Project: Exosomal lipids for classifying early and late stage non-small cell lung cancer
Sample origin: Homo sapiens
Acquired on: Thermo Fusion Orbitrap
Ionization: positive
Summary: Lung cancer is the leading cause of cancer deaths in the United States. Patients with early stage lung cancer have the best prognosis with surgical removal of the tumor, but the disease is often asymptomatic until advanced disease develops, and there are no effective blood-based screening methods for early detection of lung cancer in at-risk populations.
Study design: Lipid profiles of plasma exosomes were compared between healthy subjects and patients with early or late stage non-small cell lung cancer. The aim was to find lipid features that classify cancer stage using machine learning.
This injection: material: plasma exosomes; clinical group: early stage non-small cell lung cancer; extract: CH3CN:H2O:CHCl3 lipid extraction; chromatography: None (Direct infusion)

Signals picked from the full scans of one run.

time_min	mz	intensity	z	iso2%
2.78	254.173	1.4e5	-	-
2.78	409.312	1.4e5	-	-
2.78	688.551	1.3e5	-	-
2.78	895.715	7.9e4	-	-
2.78	771.609	7.7e4	-	-
2.78	701.410	7.6e4	-	-
2.78	425.447	6.4e4	-	-
2.87	808.585	9.8e5	-	-
2.87	836.616	2.5e5	-	-
2.87	882.760	1.8e5	-	-
2.87	538.162	1.2e5	-	-
2.87	259.190	1.1e5	-	-
2.87	1196.824	9.6e4	-	-
2.87	855.741	8.9e4	-	-
2.87	683.491	6.5e4	-	-
2.95	789.620	4.4e5	-	-
2.95	550.629	2.9e5	-	-
2.95	530.403	2.5e5	-	-
2.95	738.647	2.4e5	1	-
2.95	796.621	1.8e5	-	-
2.95	922.786	1.3e5	-	-
2.95	415.211	1.1e5	-	-
2.95	782.558	1.0e5	-	-
2.95	684.203	9.8e4	-	-
2.95	358.308	8.9e4	-	-
2.95	702.563	7.8e4	-	-
2.95	518.321	7.7e4	-	-
2.95	344.299	6.8e4	-	-
3.04	338.342	1.7e7	-	-
3.04	786.601	7.0e6	1	-
3.04	753.613	4.5e6	-	-
3.04	667.622	3.8e6	-	-
3.04	782.569	3.4e6	-	-
3.04	761.588	2.2e6	-	-
3.04	703.575	1.2e6	-	-
3.04	877.805	1.1e6	-	-
3.04	848.770	9.5e5	-	-
3.04	332.280	8.5e5	-	-
3.04	900.801	7.9e5	-	-
3.04	873.774	7.8e5	-	-
3.04	813.684	7.3e5	-	-
3.04	756.554	5.4e5	1	-
3.04	697.658	4.6e5	-	-
3.04	903.820	4.6e5	-	-
3.04	899.789	3.7e5	-	-
3.04	565.567	3.1e5	-	-
3.04	812.608	3.1e5	-	-
3.04	648.462	3.0e5	-	-
3.04	794.606	3.0e5	-	-
3.04	1008.908	2.9e5	-	-
3.04	830.802	2.9e5	-	-
3.04	880.745	2.7e5	-	-
3.04	785.653	2.6e5	-	-
3.04	725.557	2.0e5	-	-
3.04	729.591	2.0e5	-	-
3.04	522.355	1.9e5	-	-
3.04	788.672	1.5e5	-	-
3.04	730.538	1.5e5	-	-
3.04	679.482	1.4e5	-	-
3.04	591.430	1.1e5	-	-
3.04	879.820	1.1e5	-	-
3.04	675.544	9.8e4	-	-
3.04	599.390	8.5e4	-	-
3.04	752.565	8.2e4	-	-
3.04	767.578	8.1e4	-	-
3.04	822.637	8.1e4	-	-
3.04	706.538	7.6e4	-	-
3.04	432.238	7.5e4	-	-
3.13	672.577	5.6e5	-	-
3.13	391.284	2.0e5	-	-
3.13	610.184	1.8e5	-	-
3.13	371.327	1.6e5	-	-
3.13	834.754	1.1e5	-	-
3.13	862.786	8.2e4	-	-
3.13	760.641	7.7e4	-	-
3.13	794.723	7.3e4	-	-
3.13	399.358	7.1e4	-	-
3.13	669.659	7.1e4	-	-
3.13	537.169	7.0e4	-	-
3.22	1010.924	1.0e5	-	-
3.22	1321.161	8.2e4	-	-
3.22	1023.773	7.3e4	-	-
3.22	203.107	6.3e4	-	-
3.31	371.101	6.3e5	-	-
3.31	445.120	5.0e5	1	21
3.31	464.143	1.9e5	-	-
3.31	687.548	1.9e5	-	-
3.31	463.150	1.2e5	-	-
3.31	371.316	7.2e4	-	-
3.31	843.583	6.5e4	-	-
3.40	690.618	1.1e6	-	-
3.40	788.607	6.8e5	-	-
3.40	704.578	5.3e5	-	-
3.40	766.575	1.4e5	-	-
3.40	902.808	1.3e5	-	-
3.40	851.710	1.2e5	-	-
3.40	799.669	1.0e5	-	-
3.40	816.703	9.0e4	-	-
3.40	989.945	7.7e4	-	-
3.40	759.588	7.5e4	-	-
